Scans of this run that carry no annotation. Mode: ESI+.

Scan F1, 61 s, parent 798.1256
strong (>30%): 160.075
medium (5-30%): 161.079 177.103 622.030
weak (<5%): 545.472

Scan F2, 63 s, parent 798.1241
strong (>30%): 160.077
medium (5-30%): 161.077 177.100 622.026
weak (<5%): 162.082 182.078 253.076 295.084 349.167 537.741

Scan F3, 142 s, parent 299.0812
strong (>30%): 136.062
medium (5-30%): 97.028 110.074 115.089 126.097 137.054 138.068 140.087 145.103 152.058 165.051 175.114 185.070 209.096 210.973 253.155 255.132 297.143

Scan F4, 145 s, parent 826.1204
strong (>30%): 188.070 622.028
medium (5-30%): 95.049 189.070 204.083 205.096 623.025
weak (<5%): 138.043 172.072 186.076 225.118 233.048 291.156 350.154 622.972

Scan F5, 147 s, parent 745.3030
strong (>30%): 126.056 186.076 218.103
medium (5-30%): 138.055 140.069 141.051 184.067 200.059 213.134 218.072 219.102 274.088 286.120 377.210 380.157 445.219 492.268 529.606

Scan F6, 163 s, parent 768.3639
strong (>30%): 478.250 526.246
medium (5-30%): 170.085 181.084 188.087 206.101 221.114 230.109 235.094 317.135 341.175 359.193 460.241 476.212 479.250 494.228 508.238 527.246

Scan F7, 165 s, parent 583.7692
strong (>30%): 128.072 230.112 274.128 292.138
medium (5-30%): 100.079 110.059 133.061 196.094 231.119 240.085 274.091 275.129 299.117 317.139 330.167 359.152 559.272 567.301

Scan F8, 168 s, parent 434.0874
strong (>30%): 162.055 208.060 230.040
medium (5-30%): 163.057 209.062 246.002 264.014 282.027 300.036

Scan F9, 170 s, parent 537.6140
strong (>30%): 162.054 190.051 208.061 453.058
medium (5-30%): 163.056 209.064 282.032 294.218 331.224 454.061 471.066 472.067
weak (<5%): 231.098 441.252 457.062

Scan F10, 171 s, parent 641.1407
strong (>30%): 208.059 230.042 453.060
medium (5-30%): 162.055 190.050 209.062 454.064 471.072

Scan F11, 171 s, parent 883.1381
strong (>30%): 469.031
medium (5-30%): 208.060 424.033 467.029 468.026 470.032 471.035
weak (<5%): 209.064 396.041

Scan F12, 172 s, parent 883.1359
strong (>30%): 208.060 469.032
medium (5-30%): 396.040 424.036 467.041 468.028 470.035 471.035
weak (<5%): 378.026 469.980

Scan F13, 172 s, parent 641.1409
strong (>30%): 208.060 230.041 453.061
medium (5-30%): 162.053 190.050 209.062 225.075 454.066 471.071
weak (<5%): 163.054

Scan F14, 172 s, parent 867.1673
strong (>30%): 208.062 453.059
medium (5-30%): 162.055 190.051 209.064 230.045 454.067 471.071
weak (<5%): 241.116 326.170 334.145 377.200 472.076 488.332

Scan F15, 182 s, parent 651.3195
strong (>30%): 213.122
medium (5-30%): 138.053 168.068 171.113 176.105 214.127 245.118 280.119 287.129 288.136 327.165 330.123 348.131 349.126 357.188 375.190 384.181 421.196

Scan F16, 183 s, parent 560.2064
strong (>30%): 201.056 256.062 291.064 323.091 422.157 439.183
medium (5-30%): 202.057 265.083 297.116 298.115 299.113 315.132 324.090 348.127 394.157 395.166 423.164 440.193

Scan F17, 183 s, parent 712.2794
strong (>30%): 330.119 348.129
medium (5-30%): 109.066 116.075 120.086 145.102 157.110 157.137 181.049 185.125 204.088 209.094 229.154 259.112 331.128 349.127 370.111 437.207

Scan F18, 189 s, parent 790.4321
strong (>30%): 214.047
medium (5-30%): 100.073 168.074 215.047 244.125 405.108 406.112 541.270 640.377 641.385 643.317 768.425
weak (<5%): 184.078 204.085 265.119 542.274 597.269 598.303

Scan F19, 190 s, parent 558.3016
strong (>30%): 215.138 243.133 531.312
medium (5-30%): 130.084 157.136 162.053 185.162 192.063 197.127 213.123 215.104 225.122 242.149 244.135 370.113 532.332 555.327 556.326

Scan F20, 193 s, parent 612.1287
strong (>30%): 266.033 421.070
medium (5-30%): 129.102 136.077 137.079 146.061 147.110 150.055 173.132 192.061 200.098 213.126 230.011 248.022 267.031 301.140 422.072 439.075

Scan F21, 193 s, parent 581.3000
strong (>30%): 202.082 273.120
medium (5-30%): 146.060 157.059 182.079 185.056 186.127 187.114 192.065 245.119 261.149 274.124 311.179 392.197 420.187 436.209 457.284 458.270

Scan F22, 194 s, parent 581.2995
strong (>30%): 202.082 273.118
medium (5-30%): 147.114 182.082 187.104 203.088 249.148 268.128 274.123 279.131 300.178 351.117 375.165 389.186 392.189 420.189 421.189 457.281

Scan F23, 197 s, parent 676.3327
strong (>30%): 129.103 273.130 275.170 402.162 459.191 676.333
medium (5-30%): 86.097 102.053 130.086 147.115 187.069 213.124 218.145 229.113 243.131 374.174 403.173 658.319

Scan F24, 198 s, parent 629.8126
strong (>30%): 186.123 214.120
medium (5-30%): 141.100 187.106 187.129 189.086 213.124 215.126 245.110 303.143 315.164 331.124 401.103 414.225 440.260 511.294 568.321 627.230

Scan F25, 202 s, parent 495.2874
strong (>30%): 86.096 129.102 183.111 185.161 187.144 197.128 200.138 201.124 215.139 228.132 267.117 281.145 357.174 452.252 466.264
medium (5-30%): 265.093 280.132 493.281

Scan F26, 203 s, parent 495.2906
strong (>30%): 495.294
medium (5-30%): 120.080 129.103 183.106 201.126 211.107 215.138 221.091 251.128 265.086 267.115 452.264 466.270 467.272 478.270 493.276
weak (<5%): 155.115 280.133

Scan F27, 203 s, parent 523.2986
strong (>30%): 102.056 258.106
medium (5-30%): 120.081 129.066 130.067 133.086 136.077 159.078 187.069 197.124 211.143 213.122 215.140 229.113 230.108 234.139 343.197 418.271

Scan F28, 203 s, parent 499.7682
strong (>30%): 147.078 185.090 213.087
medium (5-30%): 102.056 116.074 129.062 157.060 175.071 175.118 183.148 186.118 214.089 271.118 385.204 402.245 412.736 475.767 497.315

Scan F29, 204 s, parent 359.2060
strong (>30%): 120.082 175.118 191.117 255.146
medium (5-30%): 86.100 110.072 112.088 147.109 155.113 158.090 159.090 170.061 201.119 212.134 223.113 228.129 246.179 272.169

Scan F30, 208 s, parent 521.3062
strong (>30%): 157.133 169.135 185.092 185.128
medium (5-30%): 86.097 120.079 157.097 159.077 197.128 266.156 272.160 284.160 298.175 343.167 360.199 385.729 429.247 473.280

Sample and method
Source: Mus musculus
Acquired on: maXis
Preparation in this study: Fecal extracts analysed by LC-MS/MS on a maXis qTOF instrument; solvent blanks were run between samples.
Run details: time: before antibiotics; treatment: antibiotics (ampicillin, vancomycin, neomycin, metronidazole) and bile acid gavage; material: feces; method: maXis qTOF, LC-MS/MS
Data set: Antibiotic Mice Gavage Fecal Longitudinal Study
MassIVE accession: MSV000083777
